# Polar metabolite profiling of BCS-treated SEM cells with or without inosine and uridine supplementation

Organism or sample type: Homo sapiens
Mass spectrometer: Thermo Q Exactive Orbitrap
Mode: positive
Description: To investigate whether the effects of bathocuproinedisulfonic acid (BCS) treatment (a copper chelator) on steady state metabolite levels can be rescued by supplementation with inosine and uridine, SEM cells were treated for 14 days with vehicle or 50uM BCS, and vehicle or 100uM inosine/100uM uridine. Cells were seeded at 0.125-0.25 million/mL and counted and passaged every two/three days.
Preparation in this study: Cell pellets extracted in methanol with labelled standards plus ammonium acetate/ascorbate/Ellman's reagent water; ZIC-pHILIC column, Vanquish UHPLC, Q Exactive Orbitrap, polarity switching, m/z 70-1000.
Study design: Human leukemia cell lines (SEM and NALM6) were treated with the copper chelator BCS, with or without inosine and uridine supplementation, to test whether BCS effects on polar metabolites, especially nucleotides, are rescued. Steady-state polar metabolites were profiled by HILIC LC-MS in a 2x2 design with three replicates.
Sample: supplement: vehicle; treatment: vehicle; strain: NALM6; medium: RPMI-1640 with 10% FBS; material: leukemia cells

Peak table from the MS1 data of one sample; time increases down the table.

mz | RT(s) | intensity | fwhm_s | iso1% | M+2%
256.263 | 235 | 7.4e4 | 6 | - | -
140.079 | 237 | 2.6e5 | 28 | - | -
415.037 | 237 | 1.7e5 | 10 | - | -
152.107 | 237 | 1.4e5 | 17 | - | -
478.953 | 237 | 1.0e5 | 8 | - | -
764.494 | 237 | 9.9e4 | 11 | - | -
400.304 | 237 | 9.5e4 | 25 | - | -
156.102 | 237 | 9.1e4 | 13 | - | -
176.052 | 237 | 8.4e4 | 7 | - | -
631.413 | 237 | 7.8e4 | 10 | - | -
470.069 | 238 | 1.5e5 | 21 | - | -
428.248 | 238 | 1.2e5 | 14 | - | -
103.054 | 238 | 1.2e5 | 21 | - | -
420.318 | 238 | 1.2e5 | 39 | - | -
176.175 | 238 | 9.2e4 | 9 | - | -
832.585 | 238 | 9.2e4 | 7 | - | -
176.105 | 239 | 1.5e5 | 10 | - | -
808.018 | 239 | 1.3e5 | 30 | - | -
163.112 | 239 | 1.2e5 | 15 | - | -
178.118 | 239 | 1.1e5 | 14 | - | -
797.622 | 239 | 8.5e4 | 17 | - | -
89.997 | 241 | 9.6e5 | 45 | - | -
81.394 | 241 | 1.2e5 | 5 | - | -
337.329 | 241 | 1.0e5 | 17 | - | -
340.348 | 241 | 1.0e5 | 47 | - | -
350.326 | 241 | 9.0e4 | 15 | - | -
739.451 | 242 | 1.0e5 | 8 | - | -
695.423 | 242 | 9.6e4 | 17 | - | -
217.140 | 243 | 1.7e5 | 25 | - | -
653.427 | 243 | 1.1e5 | 13 | - | -
277.200 | 243 | 9.4e4 | 13 | - | -
147.092 | 243 | 9.3e4 | 23 | - | -
213.123 | 243 | 7.8e4 | 7 | - | -
214.090 | 243 | 7.6e4 | 6 | - | -
445.176 | 243 | 7.3e4 | 10 | - | -
468.388 | 243 | 7.1e4 | 20 | - | -
127.039 | 244 | 1.4e5 | 20 | - | -
548.504 | 244 | 1.2e5 | 41 | - | -
798.635 | 244 | 8.7e4 | 15 | - | -
240.152 | 244 | 8.6e4 | 17 | - | -
370.279 | 244 | 7.7e4 | 14 | - | -
71.939 | 245 | 2.0e5 | 10 | - | -
87.399 | 245 | 1.4e5 | 16 | - | -
413.944 | 245 | 1.3e5 | 18 | - | -
84.620 | 245 | 1.2e5 | 14 | - | -
170.096 | 245 | 1.1e5 | 20 | - | -
216.087 | 245 | 1.1e5 | 20 | - | -
434.312 | 245 | 9.3e4 | 17 | - | -
800.614 | 245 | 8.8e4 | 25 | - | -
414.059 | 246 | 2.0e5 | 38 | - | -
562.343 | 246 | 1.9e5 | 9 | - | -
414.091 | 246 | 1.2e5 | 9 | - | -
717.436 | 246 | 1.2e5 | 6 | - | -
413.911 | 246 | 9.8e4 | 7 | - | -
748.577 | 246 | 9.7e4 | 17 | - | -
748.524 | 246 | 9.4e4 | 20 | - | -
251.046 | 246 | 8.9e4 | 9 | - | -
172.170 | 246 | 8.2e4 | 9 | - | -
792.589 | 246 | 8.1e4 | 14 | - | -
781.459 | 246 | 7.5e4 | 15 | - | -
291.253 | 246 | 7.2e4 | 12 | - | -
206.066 | 246 | 6.4e4 | 6 | - | -
414.235 | 247 | 3.5e5 | 26 | - | -
254.125 | 247 | 3.2e5 | 22 | - | -
651.398 | 249 | 1.2e5 | 17 | - | -
465.286 | 249 | 1.1e5 | 18 | - | -
725.529 | 249 | 9.7e4 | 17 | - | -
681.481 | 249 | 8.5e4 | 6 | - | -
261.131 | 249 | 6.9e4 | 7 | - | -
413.775 | 250 | 4.1e5 | 24 | - | -
443.273 | 250 | 1.2e5 | 18 | - | -
253.117 | 250 | 1.1e5 | 18 | - | -
719.541 | 250 | 6.8e4 | 12 | - | -
417.997 | 251 | 3.5e5 | 69 | - | -
164.143 | 251 | 1.4e5 | 83 | - | -
90.218 | 251 | 1.3e5 | 74 | - | -
240.162 | 251 | 1.1e5 | 10 | - | -
86.060 | 251 | 9.2e4 | 39 | - | -
242.211 | 251 | 7.6e4 | 10 | - | -
767.538 | 251 | 7.4e4 | 12 | - | -
730.570 | 251 | 6.9e4 | 10 | - | -
414.042 | 252 | 5.2e5 | 74 | - | -
125.071 | 252 | 3.7e5 | 16 | - | -
141.139 | 252 | 3.3e5 | 14 | - | -
231.097 | 252 | 1.2e5 | 12 | - | -
90.547 | 252 | 1.0e5 | 17 | - | -
128.034 | 252 | 9.6e4 | 24 | - | -
203.062 | 252 | 8.9e4 | 28 | - | -
131.034 | 252 | 8.9e4 | 7 | - | -
152.071 | 252 | 7.5e4 | 14 | - | -
205.071 | 253 | 1.9e5 | 22 | - | -
814.972 | 253 | 1.7e5 | 60 | - | -
371.314 | 253 | 1.3e5 | 32 | - | -
807.515 | 253 | 8.4e4 | 7 | - | -
830.903 | 253 | 8.0e4 | 13 | - | -
269.211 | 253 | 7.3e4 | 15 | - | -
414.229 | 254 | 5.3e5 | 70 | - | -
255.043 | 254 | 5.0e5 | 14 | - | -
201.087 | 254 | 2.6e5 | 29 | - | -
380.964 | 254 | 2.6e5 | 56 | - | -
74.060 | 254 | 1.6e5 | 23 | - | -
413.919 | 254 | 1.6e5 | 9 | - | -
436.933 | 254 | 1.3e5 | 69 | - | -
113.071 | 254 | 1.3e5 | 20 | - | -
84.620 | 254 | 1.2e5 | 21 | - | -
128.071 | 254 | 1.1e5 | 26 | - | -
205.126 | 254 | 1.0e5 | 28 | - | -
111.055 | 254 | 1.0e5 | 22 | - | -
89.997 | 256 | 1.0e6 | 13 | - | -
413.782 | 256 | 5.8e5 | 69 | - | -
696.436 | 256 | 1.2e5 | 25 | - | -
87.399 | 256 | 1.2e5 | 9 | - | -
72.050 | 256 | 1.1e5 | 23 | - | -
256.263 | 256 | 9.4e4 | 28 | - | -
614.483 | 256 | 9.4e4 | 25 | - | -
815.632 | 256 | 8.4e4 | 6 | - | -
771.569 | 256 | 8.3e4 | 10 | - | -
561.331 | 256 | 8.2e4 | 15 | - | -
461.207 | 256 | 7.8e4 | 20 | - | -
163.133 | 256 | 7.3e4 | 18 | - | -
227.102 | 256 | 6.1e4 | 18 | - | -
350.985 | 257 | 2.0e5 | 44 | - | -
217.071 | 257 | 1.5e5 | 43 | - | -
280.162 | 257 | 1.1e5 | 40 | - | -
836.612 | 257 | 1.1e5 | 14 | - | -
90.547 | 257 | 1.0e5 | 23 | - | -
72.044 | 257 | 8.0e4 | 24 | - | -
272.221 | 257 | 7.5e4 | 10 | - | -
797.621 | 257 | 7.3e4 | 17 | - | -
381.169 | 257 | 6.9e4 | 10 | - | -
355.005 | 258 | 9.9e4 | 16 | - | -
180.175 | 258 | 9.2e4 | 24 | - | -
144.102 | 259 | 2.0e5 | 29 | - | -
276.144 | 259 | 1.9e5 | 89 | - | -
241.028 | 259 | 1.2e5 | 30 | - | -
142.063 | 259 | 7.8e4 | 12 | - | -
150.112 | 259 | 7.7e4 | 9 | - | -
701.557 | 259 | 6.9e4 | 12 | - | -
120.044 | 259 | 6.7e4 | 14 | - | -
225.196 | 259 | 6.4e4 | 14 | - | -
414.223 | 260 | 4.3e5 | 20 | - | -
418.008 | 260 | 3.6e5 | 72 | - | -
396.980 | 260 | 3.6e5 | 52 | - | -
537.192 | 260 | 9.7e4 | 13 | - | -
142.123 | 260 | 9.6e4 | 22 | - | -
171.076 | 260 | 9.2e4 | 14 | - | -
315.174 | 260 | 9.2e4 | 45 | - | -
299.161 | 260 | 7.8e4 | 10 | - | -
90.108 | 261 | 3.5e5 | 64 | - | -
103.500 | 261 | 3.3e5 | 85 | - | -
294.115 | 261 | 1.1e5 | 14 | - | -
775.638 | 261 | 8.7e4 | 35 | - | -
277.200 | 261 | 8.5e4 | 13 | - | -
90.219 | 261 | 7.7e4 | 31 | - | -
493.980 | 262 | 9.2e4 | 8 | - | -
445.176 | 262 | 9.0e4 | 9 | - | -
621.439 | 262 | 8.3e4 | 25 | - | -
149.064 | 262 | 8.1e4 | 18 | - | -
132.061 | 262 | 7.2e4 | 7 | - | -
123.092 | 262 | 7.2e4 | 14 | - | -
851.542 | 262 | 7.1e4 | 9 | - | -
308.070 | 262 | 6.5e4 | 15 | - | -
88.112 | 264 | 1.1e5 | 31 | - | -
310.310 | 264 | 9.6e4 | 22 | - | -
141.123 | 264 | 9.4e4 | 8 | - | -
132.142 | 264 | 8.2e4 | 10 | - | -
413.952 | 265 | 2.5e5 | 29 | - | -
132.096 | 265 | 1.4e5 | 26 | - | -
560.046 | 265 | 1.2e5 | 28 | - | -
123.080 | 265 | 1.1e5 | 52 | - | -
413.788 | 266 | 4.5e5 | 20 | - | -
544.033 | 266 | 2.5e5 | 15 | - | -
415.037 | 266 | 2.3e5 | 30 | - | -
103.039 | 266 | 1.8e5 | 18 | - | -
810.056 | 266 | 1.6e5 | 25 | - | -
132.107 | 266 | 1.4e5 | 44 | - | -
191.143 | 266 | 7.9e4 | 15 | - | -
76.076 | 266 | 7.3e4 | 12 | - | -
297.134 | 266 | 6.7e4 | 18 | - | -
813.974 | 267 | 7.6e5 | 71 | - | -
89.995 | 267 | 3.7e5 | 31 | - | -
115.087 | 267 | 2.2e5 | 13 | - | -
121.069 | 267 | 9.4e4 | 13 | - | -
242.284 | 267 | 8.4e4 | 12 | - | -
147.092 | 267 | 7.7e4 | 13 | - | -
254.108 | 267 | 7.6e4 | 18 | - | -
267.196 | 267 | 6.0e4 | 9 | - | -
255.043 | 268 | 3.3e5 | 6 | - | -
144.066 | 268 | 1.9e5 | 60 | - | -
190.050 | 268 | 1.8e5 | 81 | - | -
132.065 | 268 | 7.0e4 | 9 | - | -
158.190 | 269 | 2.5e5 | 39 | - | -
221.113 | 269 | 7.3e4 | 8 | - | -
806.568 | 269 | 6.3e4 | 17 | - | -
127.087 | 269 | 6.3e4 | 9 | - | -
337.330 | 270 | 8.5e4 | 14 | - | -
413.960 | 272 | 3.2e5 | 56 | - | -
150.128 | 272 | 2.1e5 | 104 | - | -
786.005 | 272 | 1.2e5 | 9 | - | -
766.571 | 272 | 6.0e4 | 10 | - | -
379.972 | 273 | 5.0e5 | 72 | - | -
142.050 | 273 | 2.4e5 | 24 | - | -
144.175 | 273 | 2.2e5 | 26 | - | -
124.039 | 273 | 1.4e5 | 51 | - | -
90.547 | 273 | 1.0e5 | 23 | - | -
206.066 | 273 | 9.8e4 | 21 | - | -
138.091 | 273 | 7.5e4 | 23 | - | -
228.232 | 273 | 7.5e4 | 21 | - | -
413.773 | 274 | 3.1e5 | 21 | - | -
807.516 | 274 | 1.3e5 | 16 | - | -
719.967 | 274 | 1.2e5 | 13 | - | -
675.438 | 274 | 1.0e5 | 23 | - | -
533.388 | 274 | 7.1e4 | 8 | - | -
71.939 | 275 | 1.4e5 | 9 | - | -
150.104 | 275 | 1.1e5 | 8 | - | -
168.066 | 275 | 9.6e4 | 41 | - | -
697.954 | 275 | 9.0e4 | 21 | - | -
407.000 | 275 | 9.0e4 | 21 | - | -
120.044 | 275 | 8.6e4 | 13 | - | -
282.279 | 275 | 8.5e4 | 7 | - | -
152.071 | 275 | 6.7e4 | 8 | - | -
203.055 | 275 | 6.5e4 | 9 | - | -
266.088 | 276 | 2.1e5 | 29 | - | -
188.184 | 277 | 4.6e5 | 10 | - | -
395.994 | 277 | 1.9e5 | 30 | - | -
214.091 | 277 | 1.1e5 | 8 | - | -
115.075 | 277 | 7.1e4 | 6 | - | -
277.200 | 277 | 6.8e4 | 8 | - | -
413.023 | 279 | 1.1e5 | 52 | - | -
254.108 | 279 | 7.7e4 | 8 | - | -
717.561 | 279 | 7.4e4 | 14 | - | -
215.175 | 279 | 6.7e4 | 8 | - | -
142.123 | 280 | 7.8e4 | 8 | - | -
165.091 | 280 | 5.8e4 | 10 | - | -
430.001 | 281 | 4.7e5 | 71 | 17 | -
810.006 | 281 | 2.3e5 | 9 | - | -
741.979 | 281 | 1.2e5 | 15 | - | -
87.399 | 281 | 9.5e4 | 8 | - | -
681.482 | 281 | 7.9e4 | 29 | - | -
148.097 | 281 | 7.3e4 | 13 | - | -
414.222 | 282 | 3.3e5 | 12 | - | -
118.080 | 282 | 2.1e5 | 9 | - | -
275.076 | 282 | 1.8e5 | 12 | - | -
470.069 | 282 | 1.5e5 | 10 | - | -
179.064 | 282 | 1.3e5 | 13 | - | -
271.038 | 282 | 1.0e5 | 8 | - | -
308.069 | 282 | 8.1e4 | 7 | - | -
413.952 | 283 | 1.6e5 | 6 | - | -
697.451 | 283 | 1.0e5 | 14 | - | -
750.541 | 283 | 9.1e4 | 18 | - | -
415.096 | 284 | 2.6e5 | 13 | - | -
433.329 | 284 | 8.3e4 | 24 | - | -
305.268 | 284 | 7.5e4 | 25 | - | -
780.457 | 285 | 1.8e5 | 20 | 58 | -
376.259 | 285 | 1.2e5 | 13 | - | -
398.976 | 285 | 1.0e5 | 7 | - | -
748.577 | 285 | 8.1e4 | 16 | - | -
528.074 | 287 | 8.9e5 | 15 | 31 | 14
535.092 | 287 | 4.0e5 | 23 | - | -
118.090 | 287 | 3.7e5 | 17 | - | -
606.369 | 287 | 2.9e5 | 15 | - | -
228.098 | 287 | 2.7e5 | 8 | - | -
301.048 | 287 | 2.7e5 | 13 | - | -
231.097 | 287 | 2.4e5 | 32 | - | -
193.090 | 287 | 2.2e5 | 32 | - | -
133.099 | 287 | 2.0e5 | 9 | - | -
155.081 | 287 | 1.8e5 | 25 | - | -
108.044 | 287 | 1.7e5 | 24 | - | -
138.122 | 287 | 1.5e5 | 16 | - | -
763.992 | 287 | 1.3e5 | 29 | - | -
141.123 | 287 | 1.2e5 | 18 | - | -
431.093 | 287 | 1.0e5 | 9 | - | -
127.087 | 287 | 7.9e4 | 12 | - | -
128.034 | 287 | 7.5e4 | 16 | - | -
275.087 | 287 | 6.9e4 | 6 | - | -
144.982 | 288 | 8.3e5 | 85 | - | -
162.076 | 288 | 6.7e5 | 13 | - | -
648.380 | 288 | 4.3e5 | 13 | - | -
650.395 | 288 | 3.7e5 | 12 | 70 | -
146.980 | 288 | 3.4e5 | 72 | - | -
71.939 | 288 | 2.5e5 | 10 | - | -
584.356 | 288 | 2.4e5 | 17 | 73 | -
130.086 | 288 | 2.3e5 | 22 | - | -
91.107 | 288 | 2.2e5 | 16 | - | -
283.038 | 288 | 2.1e5 | 24 | - | -
227.103 | 288 | 1.4e5 | 50 | - | -
90.547 | 288 | 1.3e5 | 10 | - | -
705.583 | 288 | 1.2e5 | 41 | - | -
447.346 | 288 | 1.1e5 | 31 | - | -
158.081 | 288 | 1.1e5 | 5 | - | -
347.097 | 288 | 9.9e4 | 24 | - | -
230.066 | 288 | 9.4e4 | 14 | - | -
380.337 | 288 | 7.1e4 | 8 | - | -
83.060 | 289 | 7.1e5 | 204 | - | -
377.166 | 289 | 2.8e5 | 92 | - | -
520.333 | 289 | 2.2e5 | 16 | - | -
173.129 | 289 | 2.0e5 | 22 | - | -
775.602 | 289 | 1.7e5 | 61 | - | -
180.146 | 289 | 1.6e5 | 14 | - | -
232.154 | 289 | 1.5e5 | 37 | - | -
287.087 | 289 | 1.3e5 | 21 | - | -
131.082 | 289 | 1.3e5 | 45 | - | -
175.148 | 289 | 1.2e5 | 121 | - | -
101.071 | 289 | 1.2e5 | 8 | - | -
150.112 | 289 | 1.1e5 | 84 | - | -
377.233 | 289 | 1.1e5 | 8 | - | -
194.085 | 289 | 1.1e5 | 14 | - | -
782.472 | 289 | 1.0e5 | 12 | - | -
188.092 | 289 | 9.2e4 | 13 | - | -
694.420 | 290 | 3.2e5 | 15 | - | -
736.432 | 290 | 3.1e5 | 15 | 40 | -
84.620 | 290 | 1.3e5 | 37 | - | -
87.399 | 290 | 1.3e5 | 12 | - | -
461.207 | 290 | 1.1e5 | 14 | - | -
421.258 | 290 | 1.1e5 | 8 | - | -
760.961 | 290 | 1.1e5 | 14 | - | -
326.253 | 290 | 1.1e5 | 9 | - | -
834.599 | 290 | 1.0e5 | 30 | - | -
269.211 | 290 | 1.0e5 | 67 | - | -
290.269 | 290 | 1.0e5 | 22 | - | -
277.200 | 290 | 8.9e4 | 64 | - | -
227.139 | 290 | 8.8e4 | 7 | - | -
140.034 | 290 | 7.7e4 | 17 | - | -
628.382 | 291 | 4.3e5 | 10 | - | -
604.354 | 291 | 3.9e5 | 13 | 27 | -
672.408 | 291 | 3.8e5 | 13 | 66 | -
692.405 | 291 | 3.5e5 | 13 | 39 | -
219.097 | 291 | 3.4e5 | 68 | - | -
118.120 | 291 | 3.3e5 | 12 | - | -
567.063 | 291 | 2.2e5 | 8 | - | -
608.385 | 291 | 2.0e5 | 14 | - | -
562.343 | 291 | 2.0e5 | 14 | 56 | -
718.537 | 291 | 1.9e5 | 8 | - | -
132.142 | 291 | 1.7e5 | 14 | - | -
652.411 | 291 | 1.6e5 | 17 | - | -
472.275 | 291 | 1.6e5 | 16 | - | -
492.985 | 291 | 1.3e5 | 52 | - | -
216.196 | 291 | 1.3e5 | 22 | - | -
702.538 | 291 | 1.2e5 | 80 | - | -
841.947 | 291 | 1.2e5 | 16 | - | -
298.096 | 291 | 1.1e5 | 15 | - | -
81.394 | 291 | 1.0e5 | 66 | - | -
190.107 | 291 | 9.8e4 | 76 | - | -
797.622 | 291 | 8.8e4 | 16 | - | -
118.082 | 292 | 3.8e5 | 16 | - | -
560.046 | 292 | 3.7e5 | 15 | - | -
716.434 | 292 | 3.2e5 | 12 | 61 | -
289.072 | 292 | 3.0e5 | 23 | - | -
560.327 | 292 | 2.8e5 | 16 | - | -
112.050 | 292 | 2.6e5 | 17 | - | -
606.871 | 292 | 2.4e5 | 10 | - | -
432.279 | 292 | 2.2e5 | 16 | - | -
358.368 | 292 | 1.8e5 | 62 | - | -
283.078 | 292 | 1.6e5 | 62 | - | -
368.264 | 292 | 1.4e5 | 84 | - | -
649.383 | 292 | 1.3e5 | 12 | - | -
484.254 | 292 | 1.2e5 | 20 | - | -
449.969 | 292 | 9.1e4 | 16 | - | -
160.043 | 292 | 8.8e4 | 8 | - | -
244.154 | 292 | 8.2e4 | 9 | - | -
214.091 | 293 | 1.3e5 | 61 | - | -
368.425 | 293 | 1.2e5 | 13 | - | -
814.686 | 293 | 1.2e5 | 21 | - | -
72.050 | 293 | 1.1e5 | 36 | - | -
152.034 | 293 | 1.1e5 | 31 | - | -
200.165 | 295 | 1.6e5 | 75 | - | -
203.062 | 295 | 1.2e5 | 80 | - | -
251.047 | 295 | 1.1e5 | 96 | - | -
152.071 | 295 | 1.1e5 | 15 | - | -
489.361 | 295 | 1.0e5 | 43 | - | -
142.123 | 295 | 8.7e4 | 17 | - | -
123.092 | 296 | 2.6e5 | 21 | - | -
156.066 | 296 | 2.6e5 | 24 | - | -
752.514 | 296 | 1.4e5 | 45 | - | -
548.504 | 296 | 1.3e5 | 46 | - | -
335.106 | 296 | 1.2e5 | 22 | - | -
773.586 | 296 | 1.0e5 | 63 | - | -
791.624 | 296 | 9.5e4 | 12 | - | -
736.576 | 296 | 8.6e4 | 8 | - | -
516.302 | 297 | 2.5e5 | 16 | - | -
158.045 | 297 | 1.5e5 | 21 | - | -
577.414 | 297 | 1.3e5 | 65 | - | -
162.113 | 297 | 1.1e5 | 14 | - | -
445.946 | 297 | 1.1e5 | 16 | - | -
798.634 | 297 | 9.2e4 | 8 | - | -
396.199 | 297 | 9.2e4 | 9 | - | -
180.175 | 297 | 9.0e4 | 24 | - | -
242.211 | 297 | 8.0e4 | 16 | - | -
167.082 | 298 | 1.3e5 | 103 | - | -
147.080 | 298 | 1.1e5 | 98 | - | -
154.050 | 298 | 1.0e5 | 55 | - | -
163.112 | 298 | 8.0e4 | 17 | - | -
466.907 | 298 | 7.7e4 | 9 | - | -
164.092 | 299 | 2.2e5 | 23 | - | -
314.146 | 299 | 1.3e5 | 83 | - | -
381.171 | 299 | 1.1e5 | 9 | - | -
174.128 | 299 | 1.1e5 | 122 | - | -
368.315 | 299 | 1.0e5 | 62 | - | -
118.065 | 300 | 1.8e5 | 35 | - | -
202.180 | 300 | 1.4e5 | 104 | - | -
